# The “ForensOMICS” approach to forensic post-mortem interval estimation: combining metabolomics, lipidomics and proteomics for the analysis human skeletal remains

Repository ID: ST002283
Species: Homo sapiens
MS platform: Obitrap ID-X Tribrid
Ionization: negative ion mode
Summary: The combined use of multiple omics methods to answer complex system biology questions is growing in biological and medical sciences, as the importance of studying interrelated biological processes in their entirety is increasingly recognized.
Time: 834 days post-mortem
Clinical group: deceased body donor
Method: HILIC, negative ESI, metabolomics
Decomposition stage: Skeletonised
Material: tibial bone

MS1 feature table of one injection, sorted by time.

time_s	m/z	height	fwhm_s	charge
102	624.333	1.1e5	9	-
102	458.223	1.1e5	5	-
102	361.150	1.1e5	6	-
102	399.186	1.0e5	9	-
102	515.282	1.0e5	6	-
102	471.256	9.1e4	4	-
102	482.223	9.1e4	6	-
102	473.235	9.1e4	8	-
102	594.321	8.6e4	13	-
102	683.370	8.6e4	5	-
102	665.360	8.2e4	4	-
102	628.329	8.1e4	5	-
102	411.186	8.0e4	4	-
102	362.167	7.7e4	4	-
102	468.226	7.7e4	5	-
102	429.196	7.7e4	5	-
102	479.261	7.4e4	5	-
102	544.272	7.3e4	5	-
102	439.178	6.9e4	5	-
102	494.968	6.6e4	5	-
102	507.219	6.6e4	9	-
102	640.329	6.4e4	3	-
102	683.336	6.2e4	5	-
102	768.386	5.6e4	4	-
102	505.241	4.1e4	5	-
102	454.228	2.0e5	6	-
102	367.160	2.0e5	6	-
102	438.233	1.5e5	5	-
102	521.271	1.5e5	4	-
102	422.202	1.5e5	6	-
102	456.244	1.4e5	7	-
102	401.202	1.3e5	5	-
102	543.277	1.3e5	5	-
102	565.261	1.3e5	5	-
102	437.213	1.1e5	6	-
102	390.161	1.1e5	4	-
102	444.244	1.1e5	6	-
102	611.315	1.0e5	5	-
102	569.291	1.0e5	7	-
102	610.318	1.0e5	8	-
102	537.266	1.0e5	11	-
102	501.266	1.0e5	5	-
102	445.205	9.7e4	5	-
102	598.318	9.5e4	4	-
102	359.192	9.2e4	7	-
102	500.270	9.2e4	6	-
102	634.318	9.1e4	6	-
102	519.255	8.9e4	6	-
102	654.344	8.7e4	5	-
102	488.213	8.6e4	5	-
102	379.160	8.3e4	4	-
102	549.265	8.2e4	5	-
102	670.100	8.0e4	4	-
102	571.307	7.7e4	5	-
102	450.196	7.5e4	4	-
102	388.218	6.3e4	5	-
102	375.165	6.1e4	2	-
102	531.256	5.7e4	5	-
102	425.201	5.5e4	4	-
103	371.192	1.8e5	6	-
103	557.292	1.4e5	5	-
103	484.239	1.3e5	6	-
103	468.244	1.3e5	8	-
103	383.191	1.2e5	9	-
103	472.239	1.2e5	6	-
103	370.208	1.2e5	5	-
103	450.233	1.1e5	6	-
103	441.195	1.0e5	4	-
103	396.223	9.9e4	5	-
103	461.199	9.7e4	3	-
103	486.255	9.6e4	6	-
103	572.303	9.5e4	5	-
103	410.239	8.9e4	4	-
103	413.201	8.3e4	7	-
103	553.297	8.2e4	9	-
103	459.221	7.6e4	6	-
103	543.313	7.5e4	4	-
103	506.987	6.8e4	8	-
103	392.974	6.7e4	6	-
103	376.182	6.4e4	5	-
103	431.335	6.2e4	6	-
103	376.146	6.2e4	2	-
103	355.228	5.7e4	2	-
103	636.332	5.2e4	6	-
103	353.181	1.9e5	8	-
103	426.234	1.7e5	9	-
103	357.176	1.6e5	6	-
103	440.249	1.2e5	9	-
103	551.281	1.1e5	7	-
103	387.186	1.1e5	8	-
103	397.207	1.1e5	13	-
103	373.207	1.1e5	11	-
103	511.286	9.6e4	5	-
103	466.228	9.5e4	6	-
103	541.297	9.3e4	5	-
103	452.249	7.8e4	6	-
103	580.306	7.6e4	12	-
103	480.244	7.2e4	10	-
103	398.238	7.2e4	6	-
103	487.214	5.1e4	5	-
